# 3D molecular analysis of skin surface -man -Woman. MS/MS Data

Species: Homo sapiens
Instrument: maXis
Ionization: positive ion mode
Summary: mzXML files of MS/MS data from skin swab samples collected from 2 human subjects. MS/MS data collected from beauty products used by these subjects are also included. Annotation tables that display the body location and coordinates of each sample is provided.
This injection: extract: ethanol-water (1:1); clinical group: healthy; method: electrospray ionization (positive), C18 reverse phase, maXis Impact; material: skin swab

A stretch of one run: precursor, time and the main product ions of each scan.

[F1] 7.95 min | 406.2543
>30%: m/z 179.152 193.826 195.125 201.013 229.258 255.276 299.293 308.078 315.256 321.214 328.673 339.223 360.322 361.335 378.340 385.942 404.314 404.357

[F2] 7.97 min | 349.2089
>30%: m/z 122.062 132.945 163.113 167.064 184.128 185.153 217.110 218.176 248.127 259.013 302.223 306.264 321.210 321.317 324.400 345.757 347.131 347.252

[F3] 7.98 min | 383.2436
>30%: m/z 381.300
5-30%: m/z 116.986 173.023 184.893 201.029 228.222 280.189 302.133 307.108 321.139 338.159 338.345 341.186 341.227 358.214 371.024 372.232 381.348

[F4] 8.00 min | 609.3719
>30%: m/z 327.228
5-30%: m/z 159.124 231.069 260.155 277.215 297.227 326.227 328.229 404.349 557.417 577.375 577.595 588.432 606.409 606.495 606.617 607.414 607.441

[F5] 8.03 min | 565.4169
>30%: m/z 96.090 143.110 149.141 185.151 199.165 247.238 252.239 265.249 283.261 308.211 360.957 525.273 530.286 530.520 563.302 563.417 563.772 565.423

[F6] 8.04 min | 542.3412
>30%: m/z 269.212 282.207 300.220 524.436
5-30%: m/z 138.100 145.914 148.124 182.100 188.975 207.174 214.150 265.278 282.031 283.210 288.924 449.401 523.421 542.343

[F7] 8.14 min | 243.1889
>30%: m/z 103.078 109.105 165.163 165.991 177.176 195.186 197.204 215.203 216.193 216.217 233.213
5-30%: m/z 175.954 216.164 219.206

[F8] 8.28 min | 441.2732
>30%: m/z 121.065 137.131 168.095 174.865 176.207 201.165 262.845 265.112 271.256 294.680 307.201 375.113 375.306 376.271 382.325 395.248 425.353 439.305

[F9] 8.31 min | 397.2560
>30%: m/z 137.098 161.137 203.106 227.087 249.056 258.072 355.247 356.016 379.253 380.305 381.318 393.189 395.232
5-30%: m/z 145.100 270.971

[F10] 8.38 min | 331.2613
>30%: m/z 107.100 113.135 117.072 141.167 193.118 201.148 209.155 250.252 255.264 276.196 290.161 291.227 311.301 313.276 329.149 329.247

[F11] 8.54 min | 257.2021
>30%: m/z 229.219
5-30%: m/z 110.103 115.076 123.121 141.115 141.157 153.129 159.140 163.897 173.152 190.941 191.186 195.175 203.035 209.198 230.224 247.235 255.185

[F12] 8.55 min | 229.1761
>30%: m/z 103.078 159.140 165.171 176.969 184.098 185.112 211.123 212.046 212.165 227.160
5-30%: m/z 170.088 227.090
